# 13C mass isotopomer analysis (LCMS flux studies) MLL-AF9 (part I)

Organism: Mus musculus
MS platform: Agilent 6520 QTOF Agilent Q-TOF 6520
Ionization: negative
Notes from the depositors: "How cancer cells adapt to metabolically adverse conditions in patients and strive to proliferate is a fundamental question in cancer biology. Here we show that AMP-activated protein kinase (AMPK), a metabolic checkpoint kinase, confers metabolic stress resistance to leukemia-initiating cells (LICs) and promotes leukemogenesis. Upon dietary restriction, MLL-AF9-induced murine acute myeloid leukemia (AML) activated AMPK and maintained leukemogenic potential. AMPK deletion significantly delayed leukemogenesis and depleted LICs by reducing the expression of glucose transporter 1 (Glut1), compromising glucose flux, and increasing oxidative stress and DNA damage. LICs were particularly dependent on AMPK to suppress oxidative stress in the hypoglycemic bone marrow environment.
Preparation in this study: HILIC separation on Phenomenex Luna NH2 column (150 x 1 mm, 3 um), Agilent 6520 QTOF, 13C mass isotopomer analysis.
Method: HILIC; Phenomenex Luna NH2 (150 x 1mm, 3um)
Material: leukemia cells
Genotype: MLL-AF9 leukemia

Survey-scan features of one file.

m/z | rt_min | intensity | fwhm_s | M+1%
760.515 | 2.82 | 4.4e3 | 35 | -
604.459 | 2.82 | 3.4e3 | 11 | 38
323.167 | 2.82 | 2.6e3 | 12 | -
899.596 | 2.82 | 2.4e3 | 8 | 42
474.373 | 2.82 | 1.9e3 | 10 | -
362.234 | 2.82 | 1.2e3 | 6 | -
915.584 | 2.84 | 3.0e3 | 8 | 56
322.165 | 2.84 | 2.8e3 | 8 | -
943.616 | 2.84 | 2.3e3 | 8 | 64
787.525 | 2.84 | 1.7e3 | 38 | -
239.236 | 2.84 | 1.5e3 | 11 | -
309.157 | 2.84 | 1.4e3 | 12 | -
873.575 | 2.86 | 3.8e3 | 8 | 56
490.330 | 2.86 | 2.9e3 | 13 | -
434.266 | 2.86 | 1.3e3 | 9 | -
552.219 | 2.86 | 1.3e3 | 11 | -
889.571 | 2.87 | 3.3e3 | 9 | 63
506.323 | 2.87 | 3.3e3 | 16 | -
761.512 | 2.87 | 2.8e3 | 34 | -
901.607 | 2.87 | 2.7e3 | 9 | 56
959.613 | 2.87 | 2.6e3 | 9 | 65
140.012 | 2.87 | 2.1e3 | 14 | -
939.583 | 2.87 | 1.8e3 | 10 | 69
931.590 | 2.87 | 1.5e3 | 8 | 65
455.289 | 2.87 | 1.5e3 | 13 | -
209.083 | 2.89 | 2.6e3 | 13 | -
704.495 | 2.89 | 1.8e3 | 26 | 68
955.577 | 2.89 | 1.4e3 | 8 | -
459.363 | 2.89 | 1.2e3 | 14 | -
196.037 | 2.91 | 5.3e3 | 12 | -
355.283 | 2.91 | 4.2e3 | 7 | -
522.271 | 2.91 | 4.1e3 | 9 | 38
516.338 | 2.91 | 1.9e3 | 10 | -
905.570 | 2.91 | 1.4e3 | 8 | -
574.450 | 2.91 | 1.2e3 | 10 | -
945.630 | 2.92 | 4.1e3 | 9 | 57
618.475 | 2.92 | 2.7e3 | 12 | -
435.317 | 2.92 | 1.7e3 | 18 | -
403.256 | 2.92 | 1.3e3 | 8 | -
983.606 | 2.92 | 1.2e3 | 9 | -
845.538 | 2.94 | 4.7e3 | 20 | -
282.042 | 2.94 | 3.9e3 | 28 | -
554.239 | 2.94 | 3.3e3 | 13 | -
283.108 | 2.94 | 2.0e3 | 8 | -
357.290 | 2.94 | 1.6e3 | 10 | -
250.150 | 2.94 | 1.3e3 | 10 | -
249.150 | 2.96 | 5.8e3 | 12 | -
496.262 | 2.96 | 3.1e3 | 6 | -
764.505 | 2.96 | 1.7e3 | 39 | -
517.148 | 2.96 | 1.5e3 | 98 | -
251.095 | 2.97 | 5.1e3 | 10 | -
408.253 | 2.97 | 1.7e3 | 9 | -
332.265 | 2.97 | 1.6e3 | 9 | -
372.263 | 2.97 | 1.4e3 | 10 | -
387.318 | 2.97 | 1.2e3 | 6 | -
730.508 | 2.99 | 3.6e3 | 28 | -
424.250 | 2.99 | 2.8e3 | 12 | -
508.337 | 2.99 | 2.6e3 | 20 | -
406.251 | 2.99 | 2.3e3 | 12 | -
345.098 | 2.99 | 1.5e3 | 6 | -
739.486 | 2.99 | 1.5e3 | 27 | -
619.462 | 2.99 | 1.3e3 | 10 | -
245.061 | 2.99 | 1.3e3 | 11 | -
516.153 | 2.99 | 1.3e3 | 21 | -
390.301 | 2.99 | 1.2e3 | 17 | -
328.235 | 3.01 | 5.6e3 | 13 | -
358.242 | 3.01 | 3.8e3 | 12 | -
370.278 | 3.01 | 3.7e3 | 12 | -
731.499 | 3.01 | 3.0e3 | 17 | -
763.508 | 3.01 | 2.6e3 | 26 | -
445.131 | 3.01 | 2.3e3 | 65 | -
368.253 | 3.01 | 2.1e3 | 31 | -
757.513 | 3.01 | 2.0e3 | 30 | -
764.495 | 3.01 | 1.6e3 | 9 | -
564.347 | 3.01 | 1.6e3 | 21 | -
356.273 | 3.01 | 1.4e3 | 5 | -
323.073 | 3.01 | 1.2e3 | 29 | -
588.465 | 3.01 | 1.2e3 | 10 | -
786.526 | 3.02 | 2.4e3 | 49 | -
468.331 | 3.02 | 2.3e3 | 9 | -
844.612 | 3.02 | 1.5e3 | 29 | -
199.168 | 3.02 | 1.4e3 | 46 | -
424.789 | 3.02 | 1.4e3 | 82 | -
860.591 | 3.02 | 1.3e3 | 43 | -
364.213 | 3.02 | 1.2e3 | 9 | -
807.537 | 3.02 | 1.2e3 | 30 | -
335.293 | 3.04 | 3.0e3 | 13 | 32
371.281 | 3.04 | 1.6e3 | 15 | -
524.286 | 3.04 | 1.6e3 | 7 | -
706.497 | 3.04 | 1.3e3 | 13 | -
353.306 | 3.06 | 3.2e3 | 15 | -
339.208 | 3.06 | 3.2e3 | 16 | -
762.495 | 3.06 | 3.0e3 | 37 | -
381.344 | 3.06 | 2.9e3 | 12 | -
367.354 | 3.06 | 2.1e3 | 13 | -
295.262 | 3.06 | 2.0e3 | 8 | -
327.033 | 3.06 | 1.8e3 | 18 | -
445.336 | 3.06 | 1.5e3 | 8 | -
342.243 | 3.06 | 1.5e3 | 11 | -
351.287 | 3.06 | 1.4e3 | 9 | -
